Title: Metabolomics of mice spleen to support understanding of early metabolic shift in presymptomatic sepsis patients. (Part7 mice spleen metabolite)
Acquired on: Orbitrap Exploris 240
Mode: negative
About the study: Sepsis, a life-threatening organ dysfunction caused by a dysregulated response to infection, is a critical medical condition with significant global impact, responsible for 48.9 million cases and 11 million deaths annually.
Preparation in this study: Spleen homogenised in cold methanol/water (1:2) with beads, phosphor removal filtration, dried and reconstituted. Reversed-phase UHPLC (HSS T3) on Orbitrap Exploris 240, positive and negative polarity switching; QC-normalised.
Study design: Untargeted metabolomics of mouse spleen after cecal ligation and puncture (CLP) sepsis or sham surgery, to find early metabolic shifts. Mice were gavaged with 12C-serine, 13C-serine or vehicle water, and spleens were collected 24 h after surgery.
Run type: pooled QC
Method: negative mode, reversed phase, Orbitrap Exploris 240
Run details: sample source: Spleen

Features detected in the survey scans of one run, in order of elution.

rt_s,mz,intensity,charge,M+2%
666,312.836,6.6e4,-,-
667,223.901,1.3e5,-,-
668,175.962,6.2e4,-,-
668,212.921,5.8e4,-,-
672,462.878,7.7e4,-,-
674,219.951,1.3e5,-,-
681,223.902,1.3e5,-,-
686,412.192,9.6e4,-,-
686,312.836,5.8e4,-,-
690,102.934,8.5e4,-,-
691,349.867,6.3e4,-,-
691,212.921,5.8e4,-,-
697,259.872,5.8e4,-,-
697,235.827,5.7e4,-,-
697,223.902,1.3e5,-,-
698,102.934,8.2e4,-,-
702,175.942,5.8e4,-,-
705,670.029,6.6e4,1,68
705,680.058,8.4e4,1,37
706,165.894,5.6e4,-,-
718,219.951,1.2e5,-,-
721,191.932,6.7e4,-,-
722,223.901,1.6e5,-,-
722,175.962,6.7e4,-,-
726,219.951,1.2e5,-,-
726,183.856,1.0e5,-,-
726,312.836,5.9e4,-,-
729,223.902,1.6e5,-,-
736,119.908,2.8e5,-,-
736,200.859,1.3e5,-,-
738,219.951,1.4e5,-,-
740,102.934,9.2e4,-,-
743,219.951,9.6e4,-,-
744,212.921,6.2e4,-,-
745,219.951,1.2e5,-,-
745,223.901,1.1e5,-,-
753,102.934,1.0e5,-,-
762,462.878,8.0e4,-,-
763,219.951,1.6e5,-,-
772,223.902,1.4e5,-,-
772,209.923,1.1e5,-,-
776,175.962,7.6e4,-,-
776,199.851,6.0e4,-,-
780,464.164,1.1e5,-,-
781,454.135,1.6e5,-,-
782,456.132,1.0e5,-,-
786,165.894,6.5e4,-,-
786,201.867,5.7e4,-,-
789,212.921,6.4e4,-,-
792,223.901,1.6e5,-,-
792,462.879,6.3e4,-,-
793,102.934,7.5e4,-,-
797,200.859,1.3e5,-,-
799,219.951,1.4e5,-,-
801,175.962,7.8e4,-,-
813,622.707,7.1e4,-,-
816,462.878,8.2e4,-,-
822,136.984,6.3e4,-,-
826,201.867,6.4e4,-,-
826,312.836,6.1e4,-,-
830,223.902,1.7e5,-,-
835,212.921,6.0e4,-,-
836,133.907,2.0e5,-,-
837,200.859,1.6e5,-,-
837,199.851,8.0e4,-,-
837,225.799,5.9e4,-,-
841,175.962,7.6e4,-,-
844,219.951,1.5e5,-,-
846,197.924,5.8e4,-,-
853,604.792,5.8e4,-,-
856,200.859,2.0e5,-,-
856,241.914,1.3e5,-,-
856,102.932,1.1e5,-,-
856,83.931,1.1e5,-,-
856,312.836,9.2e4,-,-
856,197.924,6.0e4,-,-
856,259.872,5.9e4,-,-
865,454.135,1.8e5,1,67
865,466.161,7.9e4,-,-
865,473.190,7.3e4,-,-
866,474.193,3.7e5,1,-
866,425.170,3.4e5,1,-
866,383.190,2.7e5,1,-
866,402.164,1.9e5,1,35
866,460.213,1.8e5,-,-
866,450.185,1.4e5,1,37
866,470.198,8.9e4,-,-
866,410.198,8.2e4,-,-
866,142.929,8.2e4,-,-
866,444.106,7.5e4,-,-
866,428.187,6.0e4,-,-
866,136.892,5.7e4,-,-
866,503.156,6.1e4,-,-
866,633.167,5.9e4,-,-
866,575.125,5.8e4,-,-
867,487.170,7.7e4,-,-
867,440.156,7.4e4,-,-
868,464.164,2.2e5,1,-
868,446.103,7.9e4,-,-
870,175.961,7.1e4,-,-
870,445.239,6.1e4,-,-
876,200.859,1.8e5,-,-
886,312.836,7.6e4,-,-
